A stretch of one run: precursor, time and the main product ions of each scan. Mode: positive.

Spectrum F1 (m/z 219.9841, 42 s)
# mz,Relative intensity
219.984,999
190.989,362
159.050,335
162.994,189
134.998,172
84.960,162
200.972,125
84.081,107
77.879,75

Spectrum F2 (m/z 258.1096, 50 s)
# mz,Relative intensity
104.107,999
258.110,318
125.000,179
86.097,141
184.074,77
60.082,60
98.985,26
105.111,25

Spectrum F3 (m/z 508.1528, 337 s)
# mz,Relative intensity
346.101,999
508.152,804
331.077,352
347.104,113
297.089,104
312.112,66
346.061,48
269.090,33
77.065,33
79.109,27
168.791,26

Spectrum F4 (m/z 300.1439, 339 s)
# mz,Relative intensity
255.113,999
300.144,357
283.107,320
106.065,132
241.097,122
227.117,96
199.123,62
227.082,56
240.088,50
212.092,48
211.087,42
210.091,39
239.081,29
213.102,28
257.128,28
225.066,27
93.058,27
242.104,23
92.050,21

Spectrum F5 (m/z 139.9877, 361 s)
# mz,Relative intensity
98.985,999
116.972,460
57.936,120
56.966,67
95.086,45
69.034,41
99.081,39
81.070,38
93.070,34
130.987,34
97.065,33
94.066,31
113.964,28
95.050,28
116.995,26
83.050,24

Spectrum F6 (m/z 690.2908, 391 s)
# mz,Relative intensity
690.291,999
344.139,621
386.149,503
404.160,150
329.115,118
269.129,111
225.102,102
301.121,64
227.118,52
328.108,51
300.112,51
197.107,50
345.141,47
387.153,44
271.108,37
197.072,28
316.144,27
212.095,26
314.092,25
253.097,24
405.164,16
211.087,15
327.113,13
342.123,13

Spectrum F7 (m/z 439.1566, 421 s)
# mz,Relative intensity
220.082,999
55.055,168
156.084,128
123.104,104
221.086,31
97.101,21
69.071,20

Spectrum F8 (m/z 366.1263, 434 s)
# mz,Relative intensity
249.069,999
172.076,440
130.065,161
158.060,89
250.072,87
199.086,61
366.126,47
144.081,47
231.058,47
173.081,45
289.133,40
142.065,39
201.048,25
162.037,23

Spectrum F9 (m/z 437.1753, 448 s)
# mz,Relative intensity
437.176,999
360.136,141
283.098,93
361.140,28
359.127,20

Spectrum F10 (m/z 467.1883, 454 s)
# mz,Relative intensity
234.098,999
69.071,176
170.100,148
235.101,47
114.037,41
55.055,21

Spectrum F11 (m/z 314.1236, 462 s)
# mz,Relative intensity
114.037,999
71.991,214
55.055,109
314.124,55
115.042,21

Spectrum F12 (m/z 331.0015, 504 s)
# mz,Relative intensity
98.985,999
176.989,159
174.992,92
252.997,75
130.065,46
201.048,44
254.993,30
116.995,23
331.002,21

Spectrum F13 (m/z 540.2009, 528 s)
# mz,Relative intensity
305.119,999
378.149,953
540.203,203
304.111,193
348.137,135
379.152,129
306.124,112
144.958,89
72.938,87
55.935,77
90.948,46
91.054,37
165.971,35
67.055,25
250.066,24
174.098,24
164.999,22
433.336,22
81.070,22
215.037,22
79.055,22
105.071,22
307.227,21
274.293,21
138.984,20
63.936,20

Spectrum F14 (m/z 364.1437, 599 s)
# mz,Relative intensity
364.144,999
120.012,155
336.150,119
344.080,43
361.959,40
114.853,33
109.125,32
150.912,32
166.211,31
55.055,26

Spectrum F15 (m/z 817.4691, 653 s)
# mz,Relative intensity
817.466,999
91.055,78
105.070,55
67.055,55
524.256,52
81.071,44
751.773,41
93.071,40
119.084,39
121.102,37
614.785,36
72.983,35
126.111,35
85.118,31
85.028,30

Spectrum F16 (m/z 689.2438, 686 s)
# mz,Relative intensity
689.244,999
571.218,361
629.223,232
657.217,122
630.227,114
602.237,89
572.225,71
413.163,64
527.155,62
400.156,61
399.143,28
543.228,27
427.179,23
412.153,19
601.230,18
455.175,16
615.202,15
113.981,15
177.139,14
249.874,14

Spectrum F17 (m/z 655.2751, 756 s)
# mz,Relative intensity
655.275,999
525.249,388
585.268,149
627.278,145
567.260,78
553.244,69
526.254,68
628.282,25
586.272,22
79.055,21
556.374,21
237.139,20
67.055,19
81.071,17
568.265,16
95.086,14
225.137,14
507.234,13
543.367,13
312.925,12
223.123,12
212.129,12
275.200,11
55.055,11

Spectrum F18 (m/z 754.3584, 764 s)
# mz,Relative intensity
754.359,999
130.065,237
581.276,100
521.257,33
407.224,29
421.203,29
607.293,25
419.186,25
435.219,23
405.169,14
694.338,11
434.211,11
433.200,9
408.233,9
449.196,7
364.176,7
377.177,7
91.055,7
197.129,6
603.985,6
67.055,6

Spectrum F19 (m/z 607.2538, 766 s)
# mz,Relative intensity
607.255,999
547.233,367
548.236,69
579.261,18
519.235,18
403.194,14
271.229,12
447.213,11
453.479,10
67.991,10
77.010,10

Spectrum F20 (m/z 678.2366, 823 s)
# mz,Relative intensity
678.237,999
618.215,135
591.205,97
620.254,31
617.173,27
651.231,23
291.871,22
79.985,20
597.171,20
272.293,19

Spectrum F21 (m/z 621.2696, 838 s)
# mz,Relative intensity
621.270,999
561.250,308
562.253,72
593.280,41
403.192,19
431.186,15
533.256,14
419.225,13
445.198,12
417.167,12
446.213,11
405.791,10
529.300,9
503.971,9
108.938,8
173.858,8
139.014,8

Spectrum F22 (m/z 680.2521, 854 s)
# mz,Relative intensity
680.253,999
458.212,116
571.230,48
544.247,30

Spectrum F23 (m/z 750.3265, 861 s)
# mz,Relative intensity
750.327,999
130.065,163
633.272,101
621.272,30
690.301,27
561.248,27
573.243,24
586.036,21
260.247,17
568.849,17
376.683,16
195.842,15
96.013,15
73.927,13

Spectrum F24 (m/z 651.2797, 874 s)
# mz,Relative intensity
651.280,999
591.258,191
445.202,25
619.254,20
417.210,16
592.273,15
386.110,13
418.215,12
529.101,12
561.154,12
641.319,12
535.404,12
79.986,11
528.805,11
128.054,9
60.021,8

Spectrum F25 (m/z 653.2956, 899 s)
# mz,Relative intensity
653.296,999
566.287,146
575.263,24
551.268,24
565.281,21
603.265,18
579.256,16
340.180,15
479.242,15
145.852,13
253.101,13
273.805,13
224.753,12
57.950,10

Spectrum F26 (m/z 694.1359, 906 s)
# mz,Relative intensity
694.136,999
51.941,164
181.076,36
391.051,35
120.045,34
405.030,32
68.943,27
451.072,26
427.842,24
228.111,20
351.759,20
355.742,20
131.100,20
64.094,18
68.949,17

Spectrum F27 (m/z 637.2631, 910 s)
# mz,Relative intensity
637.264,999
253.132,112
351.097,88
332.343,74
369.106,71
500.829,59
224.093,58
571.779,56
79.899,50
126.903,49

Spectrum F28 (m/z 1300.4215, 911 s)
# mz,Relative intensity
607.291,999
608.294,142
694.138,118
547.269,102
445.201,40
419.226,25
431.182,20

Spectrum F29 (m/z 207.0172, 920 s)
# mz,Relative intensity
115.964,999
133.975,401
184.002,295
116.972,280
165.991,105
129.980,101
156.991,85
84.946,48
74.938,44
113.964,41
131.975,35
138.980,23
102.957,22
207.018,20

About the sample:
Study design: Arabidopsis Col-0 plants were locally inoculated with avirulent or virulent Pseudomonas syringae, or MgCl2 as control, to induce systemic acquired resistance. Metabolomics of local infected leaves and uninfected distal leaves was compared.
Run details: run type: pooled QC
Dataset: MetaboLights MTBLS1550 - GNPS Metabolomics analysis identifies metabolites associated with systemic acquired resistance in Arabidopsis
